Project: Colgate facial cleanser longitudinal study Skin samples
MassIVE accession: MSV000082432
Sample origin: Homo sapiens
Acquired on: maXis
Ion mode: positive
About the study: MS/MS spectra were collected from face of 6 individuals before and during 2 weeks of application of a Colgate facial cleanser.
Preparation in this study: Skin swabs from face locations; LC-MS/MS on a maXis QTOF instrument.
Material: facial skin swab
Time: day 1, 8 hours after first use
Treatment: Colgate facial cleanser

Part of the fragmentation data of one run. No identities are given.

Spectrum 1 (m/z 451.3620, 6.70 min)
{"m_z": [89.0604, 95.0469, 97.0642, 133.0812, 177.1089, 195.1199, 211.0596, 214.0162, 229.1530, 239.1510, 241.1559, 259.2510, 272.8217, 283.1779, 298.0695, 302.2645, 304.1451, 319.2808, 325.2610, 353.1574, 369.2923, 370.3073, 389.3200, 407.1940, 409.2177, 411.1753, 435.2756, 451.3556], "rel": [16, 20, 15, 21, 33, 27, 16, 6, 14, 18, 17, 16, 4, 45, 10, 16, 17, 12, 10, 14, 32, 33, 10, 8, 16, 9, 17, 100]}

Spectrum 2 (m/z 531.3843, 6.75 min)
{"m_z": [95.0823, 106.0847, 122.1027, 164.1507, 184.0762, 187.1480, 188.1494, 189.1622, 190.1678, 209.1599, 211.2137, 215.1827, 231.2051, 232.0692, 233.1497, 237.1441, 275.2061, 276.2016, 283.2607, 305.2467, 313.2051, 318.1700, 321.2261, 331.2288, 371.2375, 393.3230, 403.2412, 407.2022, 451.3149, 465.2859, 469.3331, 471.2316, 472.2399, 529.3217, 529.3582, 531.3835], "rel": [11, 4, 5, 3, 5, 5, 6, 4, 5, 6, 6, 5, 4, 4, 6, 4, 6, 4, 4, 4, 6, 5, 3, 4, 5, 5, 4, 4, 7, 4, 8, 10, 4, 6, 9, 100]}

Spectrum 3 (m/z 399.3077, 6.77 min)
{"m_z": [107.0716, 184.0740, 188.1067, 207.1355, 217.1279, 237.2228, 266.1470, 269.1801, 296.2883, 310.2836, 325.2309, 340.3617, 365.3068, 380.3004, 397.2570, 399.3057], "rel": [11, 7, 6, 5, 7, 8, 15, 7, 10, 7, 5, 4, 3, 12, 9, 100]}

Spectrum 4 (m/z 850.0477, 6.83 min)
{"m_z": [189.0825, 207.0571, 211.1334, 236.9568, 245.1502, 255.1746, 256.2352, 284.1860, 299.9111, 327.2404, 341.0421, 356.2901, 358.9559, 387.2937, 413.3280, 414.3225, 420.2438, 429.9642, 431.9552, 451.9444, 460.3184, 471.2947, 493.2844, 507.3028, 515.2633, 516.2703, 523.9618, 543.9677, 563.9700, 585.3321, 675.9780, 746.4031, 767.4566, 808.0002, 809.0076, 850.0419], "rel": [6, 7, 8, 9, 9, 9, 7, 7, 9, 6, 7, 7, 8, 7, 19, 9, 7, 6, 9, 6, 6, 6, 17, 6, 21, 12, 6, 18, 11, 7, 30, 9, 7, 100, 10, 36]}

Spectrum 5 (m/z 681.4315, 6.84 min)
{"m_z": [117.0894, 127.1042, 142.0918, 149.1337, 177.1168, 184.0776, 208.1493, 219.1133, 224.0997, 227.1971, 239.0319, 267.1803, 267.2304, 269.2118, 283.1901, 327.2195, 338.1147, 349.2024, 355.2211, 367.1812, 369.2502, 375.3062, 393.3291, 401.3196, 415.1973, 446.2327, 449.3573, 469.1826, 580.3591, 647.4599, 663.4303, 667.4144, 678.0690, 679.4175, 679.5192, 681.4270], "rel": [21, 28, 18, 15, 29, 24, 24, 17, 17, 18, 19, 22, 15, 23, 19, 15, 17, 23, 18, 14, 17, 19, 24, 16, 22, 14, 18, 16, 19, 15, 26, 43, 23, 30, 19, 100]}

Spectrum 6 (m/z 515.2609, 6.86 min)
{"m_z": [133.0847, 149.1306, 151.0914, 171.1159, 175.0954, 177.1594, 189.1569, 209.1174, 217.1825, 243.1782, 244.1682, 245.1493, 255.2157, 261.1492, 263.1681, 277.1786, 281.1303, 284.1768, 329.2416, 337.1625, 371.2372, 375.3040, 391.2740, 395.3191, 435.3732, 436.3554, 454.3179, 469.3215, 481.3273, 497.3566, 512.2377, 512.3564, 513.2388, 513.3580, 513.4095, 515.2601], "rel": [4, 4, 2, 2, 2, 2, 2, 4, 3, 3, 2, 5, 2, 4, 2, 3, 2, 3, 3, 2, 4, 3, 2, 5, 3, 3, 6, 2, 2, 2, 2, 4, 3, 8, 4, 100]}

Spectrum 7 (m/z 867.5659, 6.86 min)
{"m_z": [124.1201, 171.1203, 176.0993, 184.0697, 207.1264, 255.2333, 256.2408, 257.2486, 271.1653, 285.1791, 300.1764, 319.0561, 397.1881, 398.1942, 419.2411, 457.2670, 493.2767, 515.2300, 515.2642, 516.2575, 551.3239, 560.2983, 595.3415, 605.5118, 639.3584, 693.4706, 771.4007, 782.5287, 818.4919, 829.4714, 833.5577, 863.6064, 864.6309, 865.4667, 865.5679, 867.5640], "rel": [1, 1, 1, 1, 1, 5, 1, 1, 1, 1, 1, 1, 1, 1, 1, 1, 1, 1, 4, 1, 1, 1, 1, 1, 2, 1, 1, 1, 1, 1, 1, 1, 1, 1, 1, 100]}

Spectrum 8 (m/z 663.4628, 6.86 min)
{"m_z": [134.0711, 139.1140, 147.1163, 165.0677, 167.1156, 184.0702, 199.1401, 204.0780, 207.1528, 209.1366, 227.1201, 228.0130, 231.2137, 234.1445, 251.1263, 268.2098, 279.2312, 291.2288, 303.2474, 309.2909, 333.2365, 337.1145, 342.2177, 383.6962, 387.1086, 439.3019, 439.3223, 445.2459, 457.3474, 551.2918, 629.4355, 645.4424, 660.4125, 661.4037, 661.4568, 663.4599], "rel": [7, 5, 4, 5, 7, 8, 5, 5, 5, 5, 4, 5, 7, 5, 4, 4, 4, 6, 6, 5, 4, 9, 5, 4, 4, 4, 5, 4, 5, 5, 6, 5, 5, 10, 13, 100]}

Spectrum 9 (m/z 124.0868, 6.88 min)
{"m_z": [124.0854, 124.4012], "rel": [100, 4]}

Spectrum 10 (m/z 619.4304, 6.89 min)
{"m_z": [133.1029, 169.1211, 174.1329, 185.9479, 207.1324, 215.1435, 223.1427, 224.9789, 226.1297, 232.9243, 247.9315, 261.1390, 277.2380, 303.1532, 307.2283, 319.2157, 341.1161, 342.2122, 351.9550, 356.1629, 381.3630, 391.9730, 395.9697, 397.2397, 413.3193, 430.3055, 439.3620, 458.2620, 476.0154, 503.2774, 518.2764, 539.4419, 540.0217, 541.0241, 555.4379, 617.4227], "rel": [59, 45, 54, 56, 51, 56, 70, 46, 59, 45, 84, 48, 48, 56, 64, 48, 46, 54, 50, 49, 45, 85, 45, 48, 80, 50, 48, 46, 66, 45, 47, 53, 100, 52, 55, 93]}

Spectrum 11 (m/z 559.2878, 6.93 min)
{"m_z": [95.0831, 107.0698, 177.1017, 217.0805, 243.1247, 261.1079, 265.1051, 283.1758, 283.2540, 297.2236, 303.2311, 317.1667, 347.2035, 352.2431, 353.2755, 365.2280, 384.9897, 401.2662, 413.2996, 435.3183, 439.3364, 440.3381, 455.3408, 456.3364, 479.3922, 482.1948, 483.3419, 503.3503, 511.2960, 515.2563, 518.3425, 539.3989, 543.3684, 556.3895, 557.3381, 559.2853], "rel": [4, 3, 3, 2, 3, 2, 3, 4, 2, 2, 1, 2, 2, 1, 2, 2, 2, 1, 2, 3, 5, 3, 2, 1, 3, 3, 1, 2, 1, 1, 2, 2, 2, 4, 2, 100]}

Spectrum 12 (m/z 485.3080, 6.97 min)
{"m_z": [121.0991, 155.1098, 161.1372, 181.0612, 255.2431, 263.0451, 264.0531, 275.1090, 276.1071, 295.1357, 319.1074, 320.1147, 375.1708, 376.1724, 427.3052, 428.3027, 431.1822, 431.2342, 432.2391, 483.3398, 485.3080], "rel": [1, 1, 1, 1, 1, 9, 1, 8, 1, 1, 8, 1, 16, 1, 1, 1, 1, 10, 3, 1, 100]}

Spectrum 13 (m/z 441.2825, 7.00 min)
{"m_z": [109.0966, 135.0799, 138.0989, 143.0768, 148.1167, 161.0974, 172.0819, 184.1459, 191.1403, 195.1187, 214.1454, 221.0819, 231.2110, 239.0898, 270.0631, 271.2337, 279.2612, 281.1377, 285.2178, 325.1572, 337.2915, 339.3056, 354.1971, 361.3413, 381.2006, 382.3123, 422.3466, 423.3725, 439.2340, 439.3614, 441.2832], "rel": [2, 2, 2, 2, 1, 2, 2, 2, 1, 2, 2, 2, 1, 2, 3, 1, 2, 2, 2, 2, 1, 2, 2, 3, 1, 3, 3, 2, 2, 1, 100]}

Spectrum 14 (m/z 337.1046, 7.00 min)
{"m_z": [81.0656, 91.0523, 97.0622, 135.0810, 165.0851, 179.0990, 205.0849, 205.1562, 217.1415, 241.0395, 259.1559, 263.2397, 273.1864, 277.1352, 279.0830, 279.2323, 291.1922, 317.2004, 335.1911, 335.2222, 335.2576, 337.1044], "rel": [2, 2, 2, 3, 3, 3, 3, 3, 3, 2, 2, 2, 2, 2, 2, 1, 6, 2, 2, 2, 11, 100]}

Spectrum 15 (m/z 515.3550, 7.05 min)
{"m_z": [97.0676, 123.0447, 137.0926, 185.1354, 187.1519, 187.1959, 189.1131, 192.1076, 215.1856, 216.1835, 284.2999, 295.2816, 300.2477, 307.3385, 326.2772, 333.2257, 336.2307, 347.2254, 357.0749, 386.2740, 397.2628, 398.2679, 399.3058, 405.8510, 435.3610, 436.3578, 439.2893, 455.2939, 459.2584, 476.3933, 480.3344, 497.3150, 499.3802, 512.3106, 513.3518, 515.3538], "rel": [12, 22, 20, 14, 15, 7, 23, 21, 19, 11, 12, 10, 9, 16, 12, 15, 26, 14, 19, 15, 60, 13, 19, 15, 8, 10, 26, 14, 9, 18, 15, 13, 13, 13, 92, 100]}

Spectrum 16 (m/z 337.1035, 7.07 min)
{"m_z": [82.0238, 181.0847, 202.1075, 249.0828, 255.2266, 258.2583, 274.1389, 278.2451, 279.2213, 301.2464, 311.1582, 335.1171, 335.1541, 335.2198, 335.2515, 335.3034, 337.1021], "rel": [4, 3, 6, 5, 4, 4, 6, 5, 4, 4, 3, 4, 3, 6, 4, 3, 100]}

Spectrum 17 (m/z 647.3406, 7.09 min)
{"m_z": [87.0422, 133.0877, 161.1196, 166.0912, 175.0970, 177.1138, 239.0855, 240.0835, 255.1139, 263.2412, 283.1188, 283.2477, 285.2776, 286.2834, 289.1428, 309.1235, 309.9778, 311.2938, 317.1711, 325.2071, 329.1561, 337.0964, 347.2503, 430.2376, 468.3601, 472.3908, 527.3879, 528.3893, 543.3958, 567.3838, 567.4453, 568.4538, 627.4218, 644.3933, 645.3997, 647.3412], "rel": [1, 1, 3, 2, 1, 3, 4, 2, 2, 1, 2, 1, 3, 1, 1, 1, 1, 2, 2, 1, 1, 2, 2, 1, 1, 1, 10, 3, 2, 1, 14, 7, 2, 2, 2, 100]}

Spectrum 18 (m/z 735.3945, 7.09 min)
{"m_z": [153.0902, 239.0849, 287.1488, 459.2748, 615.4438, 616.4476, 617.4409, 634.4572, 635.4604, 655.4991, 656.5171, 733.4799, 735.3923], "rel": [1, 1, 1, 1, 9, 2, 1, 1, 1, 3, 1, 1, 100]}

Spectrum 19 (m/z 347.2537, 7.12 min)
{"m_z": [159.1171, 174.0679, 234.1492, 289.1878, 312.1497, 314.2673, 347.2517], "rel": [5, 6, 5, 10, 8, 4, 100]}

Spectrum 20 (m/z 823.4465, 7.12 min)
{"m_z": [133.0859, 155.0935, 157.1283, 159.1096, 164.1036, 181.1001, 193.1178, 251.1497, 291.2292, 295.1672, 309.1323, 367.2033, 371.1702, 377.2143, 386.1245, 397.1837, 441.2357, 445.2525, 459.3487, 463.2568, 493.1715, 616.3794, 703.4991, 704.5013, 720.4966, 721.5033, 722.4952, 723.5186, 724.5195, 743.5591, 745.5464, 809.5466, 820.5360, 821.4955, 821.5332, 823.4440], "rel": [1, 2, 2, 2, 1, 2, 3, 2, 1, 2, 2, 2, 2, 1, 2, 1, 2, 2, 2, 1, 1, 1, 7, 4, 2, 2, 2, 2, 2, 2, 1, 1, 2, 3, 2, 100]}

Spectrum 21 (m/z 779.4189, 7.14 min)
{"m_z": [132.0954, 153.0978, 177.1116, 221.0735, 221.1165, 297.1755, 305.2263, 311.1931, 311.2923, 343.9284, 347.2715, 350.2650, 383.3054, 388.2209, 389.9314, 425.2874, 441.2292, 455.3042, 464.2384, 465.2707, 486.3406, 541.9589, 564.3174, 632.4536, 659.4556, 660.4688, 663.4391, 678.4858, 693.9819, 694.9910, 736.0393, 749.4129, 775.5232, 776.5295, 777.5019, 779.4243], "rel": [3, 4, 4, 5, 4, 3, 5, 3, 3, 4, 4, 4, 3, 3, 5, 3, 4, 3, 3, 4, 3, 4, 4, 4, 5, 6, 3, 6, 13, 4, 5, 3, 3, 4, 15, 100]}

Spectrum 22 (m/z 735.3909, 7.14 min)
{"m_z": [133.0851, 151.0632, 163.1502, 231.1289, 239.1208, 246.1492, 263.0504, 265.1453, 267.1603, 268.1591, 291.1912, 305.1671, 311.2993, 337.1121, 339.2835, 340.2901, 375.2253, 389.2686, 393.2624, 411.3044, 438.3731, 441.2177, 485.2583, 615.4460, 616.2682, 633.4532, 655.5167, 661.4941, 690.4454, 721.4226, 731.4409, 732.4378, 732.4858, 733.3878, 733.4541, 735.3925], "rel": [11, 9, 17, 10, 13, 12, 15, 10, 12, 11, 10, 13, 12, 13, 21, 16, 12, 13, 11, 12, 10, 10, 10, 27, 10, 13, 11, 14, 12, 11, 11, 23, 16, 9, 57, 100]}

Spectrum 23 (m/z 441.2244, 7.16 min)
{"m_z": [93.0688, 142.9348, 151.0981, 191.1044, 194.1130, 225.1694, 228.1854, 249.1894, 267.1602, 269.1261, 271.8121, 275.2316, 283.2197, 294.0642, 314.2266, 321.2266, 327.2128, 351.2975, 353.1643, 357.1607, 361.2590, 362.3320, 365.3253, 372.2460, 381.2164, 405.3515, 407.3302, 420.2974, 421.3737, 422.3200, 424.3746, 438.2743, 439.2724, 439.3456, 439.4944, 441.2236], "rel": [3, 3, 8, 3, 2, 4, 2, 4, 2, 4, 3, 3, 4, 3, 3, 4, 2, 2, 3, 2, 2, 2, 3, 3, 2, 4, 3, 4, 3, 2, 3, 2, 3, 1, 4, 100]}

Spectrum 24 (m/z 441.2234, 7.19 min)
{"m_z": [133.0842, 151.0929, 159.1110, 179.1346, 184.1278, 189.0209, 191.1046, 202.0656, 208.1157, 235.1711, 236.0729, 243.1466, 246.1127, 299.1616, 302.2594, 313.1193, 317.2490, 323.8394, 343.2943, 358.2373, 365.3244, 369.2531, 381.1694, 382.3003, 383.3078, 398.3131, 421.3167, 423.3564, 425.3229, 438.7371, 438.7862, 439.1599, 439.1986, 439.3150, 439.3638, 441.2265], "rel": [13, 20, 5, 6, 7, 7, 7, 7, 11, 10, 5, 11, 7, 7, 8, 6, 8, 8, 6, 8, 4, 9, 6, 4, 7, 5, 3, 16, 7, 4, 3, 9, 6, 9, 11, 100]}

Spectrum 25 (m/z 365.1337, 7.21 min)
{"m_z": [111.0778, 114.0899, 121.0960, 133.0826, 151.0871, 191.1750, 200.1729, 209.0797, 218.0973, 229.0043, 249.1017, 263.1275, 275.1637, 287.2285, 305.2398, 347.2615, 363.1362, 363.1761, 363.2500, 363.2794, 365.1307], "rel": [2, 4, 7, 2, 4, 2, 3, 4, 2, 3, 3, 3, 3, 3, 5, 2, 3, 7, 8, 2, 100]}

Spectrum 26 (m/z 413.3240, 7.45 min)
{"m_z": [95.0875, 107.0856, 141.0550, 149.1237, 169.1221, 177.0855, 185.1177, 188.1347, 207.0130, 233.1519, 239.2406, 255.2367, 277.2555, 279.1677, 281.1742, 313.2165, 321.1498, 341.1250, 351.1774, 353.2994, 379.3244, 388.1806, 395.3448, 397.3250, 411.3091], "rel": [86, 100, 64, 49, 66, 45, 50, 54, 63, 59, 97, 57, 92, 79, 37, 74, 29, 72, 45, 47, 53, 74, 47, 64, 28]}

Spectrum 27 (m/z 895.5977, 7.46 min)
{"m_z": [135.0794, 283.2647, 284.2647, 285.2722, 573.3026, 601.3594, 639.3715, 874.6147, 891.6575, 892.6542, 893.5760, 895.5960], "rel": [1, 3, 1, 1, 2, 1, 1, 1, 1, 1, 1, 100]}

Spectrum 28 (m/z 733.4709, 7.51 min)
{"m_z": [95.0903, 133.0894, 177.1091, 219.1216, 232.1384, 245.1397, 293.0847, 313.2792, 335.1857, 337.2472, 338.2480, 341.2026, 344.1571, 351.2085, 363.1595, 367.2137, 391.2750, 417.2953, 437.2368, 452.3435, 478.2305, 491.3358, 515.3826, 559.4176, 601.3782, 603.3603, 617.3333, 633.4328, 675.4635, 676.4648, 677.4595, 730.5243, 731.4075, 731.4327, 731.4736, 733.4717], "rel": [1, 1, 2, 1, 1, 1, 1, 1, 2, 1, 1, 1, 1, 1, 1, 1, 1, 1, 1, 1, 1, 1, 1, 1, 1, 1, 2, 1, 7, 3, 1, 1, 1, 1, 3, 100]}

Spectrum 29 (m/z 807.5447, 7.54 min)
{"m_z": [151.0982, 153.0943, 173.0907, 182.1188, 184.0726, 201.1281, 213.1418, 215.1382, 226.9730, 227.1388, 250.1813, 283.2513, 319.1237, 336.2334, 423.3096, 424.3087, 459.3514, 491.3681, 493.4207, 505.3154, 559.4250, 582.3998, 619.3557, 629.3960, 655.3940, 660.4910, 688.4579, 722.4684, 746.3762, 749.4002, 756.5010, 768.6517, 788.5499, 803.5193, 805.5447, 807.5440], "rel": [7, 7, 8, 9, 7, 7, 8, 9, 9, 10, 7, 6, 7, 8, 8, 11, 8, 9, 10, 6, 8, 12, 7, 6, 6, 7, 7, 9, 6, 6, 6, 7, 6, 10, 19, 100]}

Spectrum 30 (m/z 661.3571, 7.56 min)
{"m_z": [89.0561, 97.1029, 110.0714, 117.0595, 177.1102, 179.1806, 207.1018, 210.1149, 215.1803, 221.0736, 239.0830, 273.1291, 283.1108, 309.1239, 313.2827, 315.3211, 317.1790, 337.1037, 338.1073, 347.2677, 367.2846, 375.1967, 377.2224, 421.2479, 427.3930, 453.3338, 455.3438, 457.3289, 541.4092, 542.4133, 557.3884, 581.4643, 582.4641, 659.4078, 659.4631, 661.3563], "rel": [1, 1, 1, 1, 1, 1, 1, 1, 1, 1, 2, 1, 1, 1, 1, 1, 1, 3, 1, 1, 1, 1, 2, 1, 1, 1, 1, 1, 8, 4, 1, 3, 1, 1, 1, 100]}
